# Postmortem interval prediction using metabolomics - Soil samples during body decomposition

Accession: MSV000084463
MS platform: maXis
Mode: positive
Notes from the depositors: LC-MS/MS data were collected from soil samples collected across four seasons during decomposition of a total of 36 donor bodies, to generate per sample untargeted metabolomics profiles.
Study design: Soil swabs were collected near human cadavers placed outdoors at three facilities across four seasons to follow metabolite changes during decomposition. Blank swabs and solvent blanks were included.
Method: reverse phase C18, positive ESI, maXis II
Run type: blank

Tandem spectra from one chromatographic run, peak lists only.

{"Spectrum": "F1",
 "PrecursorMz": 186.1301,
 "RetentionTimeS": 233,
 "mass": [163.117, 186.131, 181.123, 164.108, 143.998, 163.087, 161.097, 125.978, 95.013, 107.084, 107.051, 145.078, 162.939, 182.114, 169.071],
 "RelativeIntensity": [100, 78, 22, 9, 9, 8, 8, 6, 6, 5, 5, 5, 5, 5, 5]}

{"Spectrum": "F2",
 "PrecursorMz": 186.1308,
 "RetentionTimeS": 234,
 "mass": [186.132, 163.116, 181.129, 127.095, 145.097, 181.024, 125.057, 164.126, 128.098, 141.078, 93.071, 182.132, 173.796],
 "RelativeIntensity": [100, 59, 19, 17, 12, 7, 6, 6, 5, 5, 4, 4, 4]}

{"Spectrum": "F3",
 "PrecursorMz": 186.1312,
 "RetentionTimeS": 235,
 "mass": [186.132, 163.115, 181.126, 164.118, 181.083, 145.109, 163.078, 107.042, 125.098, 125.063, 89.025, 181.103, 151.065, 170.082, 171.955, 182.129, 181.028, 127.096, 178.989, 181.968, 182.110, 169.154],
 "RelativeIntensity": [100, 58, 25, 9, 9, 9, 9, 8, 8, 7, 7, 7, 6, 6, 5, 5, 5, 5, 5, 4, 4, 3]}

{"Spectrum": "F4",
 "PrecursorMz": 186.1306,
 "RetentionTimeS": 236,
 "mass": [186.128, 163.111, 181.126, 164.112, 145.103, 114.092, 127.073, 127.100, 181.106, 167.110, 163.075, 148.975, 182.126, 164.210],
 "RelativeIntensity": [100, 54, 26, 13, 12, 11, 10, 10, 10, 8, 7, 5, 5, 2]}

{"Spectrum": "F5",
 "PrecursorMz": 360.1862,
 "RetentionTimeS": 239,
 "mass": [163.076, 105.035, 164.075, 339.231, 237.143, 159.032, 164.051, 165.082, 188.922, 201.965],
 "RelativeIntensity": [100, 20, 18, 9, 6, 6, 6, 6, 5, 4]}

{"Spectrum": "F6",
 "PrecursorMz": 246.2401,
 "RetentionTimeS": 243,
 "mass": [246.238, 209.156, 228.184, 145.089, 197.021, 227.150, 180.991],
 "RelativeIntensity": [100, 13, 13, 10, 9, 7, 4]}

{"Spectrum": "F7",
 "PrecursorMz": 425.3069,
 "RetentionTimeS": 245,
 "mass": [117.093, 425.305, 233.173, 175.119, 423.097, 151.949, 101.097, 115.073, 390.972, 251.182, 349.264, 291.214, 261.115, 215.017, 332.222, 331.204, 341.072, 423.192, 365.107, 323.099, 354.312, 365.141],
 "RelativeIntensity": [100, 64, 38, 36, 25, 24, 22, 22, 18, 16, 16, 14, 13, 13, 13, 12, 12, 11, 11, 7, 5, 4]}

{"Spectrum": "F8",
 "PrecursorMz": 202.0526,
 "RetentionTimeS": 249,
 "mass": [93.066, 141.035, 183.143],
 "RelativeIntensity": [100, 65, 32]}

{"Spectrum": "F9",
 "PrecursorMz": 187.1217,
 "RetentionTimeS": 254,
 "mass": [187.121, 181.127, 163.112, 127.066, 103.057],
 "RelativeIntensity": [100, 12, 11, 9, 9]}

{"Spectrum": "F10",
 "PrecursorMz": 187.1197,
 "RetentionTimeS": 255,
 "mass": [187.116, 135.939, 169.113, 163.112],
 "RelativeIntensity": [100, 12, 10, 9]}

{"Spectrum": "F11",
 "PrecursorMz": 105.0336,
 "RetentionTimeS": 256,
 "mass": [105.034, 95.033],
 "RelativeIntensity": [100, 14]}

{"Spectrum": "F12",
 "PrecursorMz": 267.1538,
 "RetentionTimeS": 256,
 "mass": [267.155, 191.110, 167.142, 109.099, 169.119, 97.056, 151.147, 263.077, 249.154],
 "RelativeIntensity": [100, 27, 21, 14, 12, 11, 11, 7, 5]}

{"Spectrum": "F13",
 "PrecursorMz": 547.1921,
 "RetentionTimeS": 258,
 "mass": [337.103, 338.105, 233.078, 337.033, 338.065, 339.096],
 "RelativeIntensity": [100, 23, 14, 6, 4, 4]}

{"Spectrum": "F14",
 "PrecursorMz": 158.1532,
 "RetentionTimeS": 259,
 "mass": [158.151, 123.074],
 "RelativeIntensity": [100, 16]}

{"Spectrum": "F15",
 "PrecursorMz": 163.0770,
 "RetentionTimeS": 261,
 "mass": [163.076, 105.030, 159.021, 106.037, 145.020, 161.074, 105.080],
 "RelativeIntensity": [100, 15, 10, 7, 6, 5, 2]}

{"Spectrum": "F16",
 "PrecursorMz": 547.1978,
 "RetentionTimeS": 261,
 "mass": [337.104, 338.108, 233.078],
 "RelativeIntensity": [100, 20, 13]}

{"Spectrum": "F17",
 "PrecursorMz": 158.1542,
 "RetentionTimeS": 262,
 "mass": [116.977, 140.033],
 "RelativeIntensity": [100, 72]}

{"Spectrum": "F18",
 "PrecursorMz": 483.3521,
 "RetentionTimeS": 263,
 "mass": [117.092, 233.181, 175.123, 176.140, 291.201, 295.046, 176.119, 309.235, 261.106, 251.164, 367.273, 201.012, 323.075, 251.191, 425.312, 140.071, 337.113, 309.210, 233.063, 323.915, 193.143, 364.796, 299.303, 431.931],
 "RelativeIntensity": [100, 35, 28, 22, 15, 14, 14, 14, 13, 12, 12, 10, 10, 10, 10, 9, 9, 7, 7, 5, 5, 5, 5, 4]}

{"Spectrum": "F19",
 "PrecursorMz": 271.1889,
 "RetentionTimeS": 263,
 "mass": [271.190, 175.944, 167.028, 269.143, 163.114, 121.101, 235.127, 158.161],
 "RelativeIntensity": [100, 10, 8, 7, 7, 6, 6, 5]}

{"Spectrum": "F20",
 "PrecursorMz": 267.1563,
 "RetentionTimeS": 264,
 "mass": [267.153, 265.259, 248.804, 203.025, 123.115, 179.148, 183.980, 250.151, 173.147],
 "RelativeIntensity": [100, 23, 15, 13, 12, 11, 11, 11, 5]}

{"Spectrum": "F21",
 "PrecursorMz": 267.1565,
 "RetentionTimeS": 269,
 "mass": [267.154, 209.123, 247.222, 123.079, 103.929, 243.042, 227.054, 115.116, 151.127, 99.037],
 "RelativeIntensity": [100, 20, 20, 19, 17, 17, 16, 14, 10, 4]}

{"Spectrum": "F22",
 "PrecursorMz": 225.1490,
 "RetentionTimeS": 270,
 "mass": [207.113, 209.139, 105.035, 180.017, 208.139, 221.028],
 "RelativeIntensity": [100, 59, 57, 51, 34, 34]}

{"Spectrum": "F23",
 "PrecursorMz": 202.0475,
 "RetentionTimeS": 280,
 "mass": [202.048, 161.059],
 "RelativeIntensity": [100, 14]}

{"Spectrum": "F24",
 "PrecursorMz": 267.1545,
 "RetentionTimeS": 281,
 "mass": [208.091, 227.070, 224.000, 141.094, 93.071, 251.092, 90.977, 249.182, 265.140],
 "RelativeIntensity": [100, 75, 63, 61, 53, 53, 34, 34, 30]}

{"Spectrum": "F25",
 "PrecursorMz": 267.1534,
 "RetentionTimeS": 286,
 "mass": [243.032, 162.080, 231.135, 179.146, 249.045, 265.153, 225.064, 249.174, 253.206, 215.153, 99.079],
 "RelativeIntensity": [100, 98, 95, 81, 80, 63, 59, 56, 46, 37, 32]}

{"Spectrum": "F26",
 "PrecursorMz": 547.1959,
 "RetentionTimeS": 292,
 "mass": [337.103, 338.107, 233.078],
 "RelativeIntensity": [100, 21, 12]}

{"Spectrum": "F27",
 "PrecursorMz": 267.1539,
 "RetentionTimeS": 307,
 "mass": [267.154, 127.116, 249.165, 194.100, 105.038, 97.058, 227.041, 251.130, 265.251, 261.046, 159.016, 239.142, 244.842, 197.005],
 "RelativeIntensity": [100, 15, 14, 9, 9, 8, 8, 7, 7, 6, 5, 5, 5, 5]}

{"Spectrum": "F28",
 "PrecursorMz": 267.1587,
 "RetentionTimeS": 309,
 "mass": [267.157, 231.141, 175.149, 265.172, 250.138, 227.067],
 "RelativeIntensity": [100, 18, 17, 17, 15, 13]}

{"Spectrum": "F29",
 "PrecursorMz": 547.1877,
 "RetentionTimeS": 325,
 "mass": [337.101, 338.105, 233.084],
 "RelativeIntensity": [100, 24, 18]}

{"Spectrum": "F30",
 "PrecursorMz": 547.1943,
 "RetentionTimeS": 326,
 "mass": [337.104, 338.108, 233.080],
 "RelativeIntensity": [100, 22, 19]}

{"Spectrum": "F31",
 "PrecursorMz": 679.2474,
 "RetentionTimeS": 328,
 "mass": [365.135, 337.103, 366.138, 338.110, 367.144],
 "RelativeIntensity": [100, 52, 20, 8, 4]}

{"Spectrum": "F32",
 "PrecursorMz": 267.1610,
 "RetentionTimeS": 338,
 "mass": [109.092, 99.087, 246.082, 249.132, 249.161, 95.088, 231.067, 123.049, 251.877],
 "RelativeIntensity": [100, 85, 74, 71, 67, 55, 52, 48, 30]}

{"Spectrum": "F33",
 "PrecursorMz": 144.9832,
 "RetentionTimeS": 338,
 "mass": [144.985, 121.967, 100.099, 120.001, 123.935, 122.968, 106.036],
 "RelativeIntensity": [100, 75, 16, 14, 14, 12, 7]}

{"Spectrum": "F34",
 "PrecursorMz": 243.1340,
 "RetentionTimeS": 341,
 "mass": [181.105, 200.205, 224.852, 225.105, 85.060, 225.275],
 "RelativeIntensity": [100, 97, 69, 66, 25, 25]}

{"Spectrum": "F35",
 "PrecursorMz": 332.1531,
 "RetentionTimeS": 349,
 "mass": [149.062, 150.062, 149.013, 105.026, 267.141, 315.143, 105.042, 315.115, 105.008, 330.242, 150.041, 317.147, 266.124],
 "RelativeIntensity": [100, 16, 12, 8, 7, 7, 6, 6, 5, 5, 5, 5, 4]}

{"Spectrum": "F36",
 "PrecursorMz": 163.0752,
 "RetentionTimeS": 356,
 "mass": [163.077, 105.031],
 "RelativeIntensity": [100, 45]}

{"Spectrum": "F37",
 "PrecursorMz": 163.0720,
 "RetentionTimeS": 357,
 "mass": [105.027, 106.034],
 "RelativeIntensity": [100, 82]}

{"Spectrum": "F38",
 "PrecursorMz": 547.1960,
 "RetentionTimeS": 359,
 "mass": [337.102, 338.112, 233.077, 339.112],
 "RelativeIntensity": [100, 26, 14, 5]}

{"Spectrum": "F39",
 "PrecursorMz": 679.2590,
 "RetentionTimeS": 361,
 "mass": [365.136, 337.101, 366.141, 338.104],
 "RelativeIntensity": [100, 58, 25, 10]}

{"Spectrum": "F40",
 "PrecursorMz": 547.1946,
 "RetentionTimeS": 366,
 "mass": [337.106, 338.116, 233.078],
 "RelativeIntensity": [100, 15, 13]}
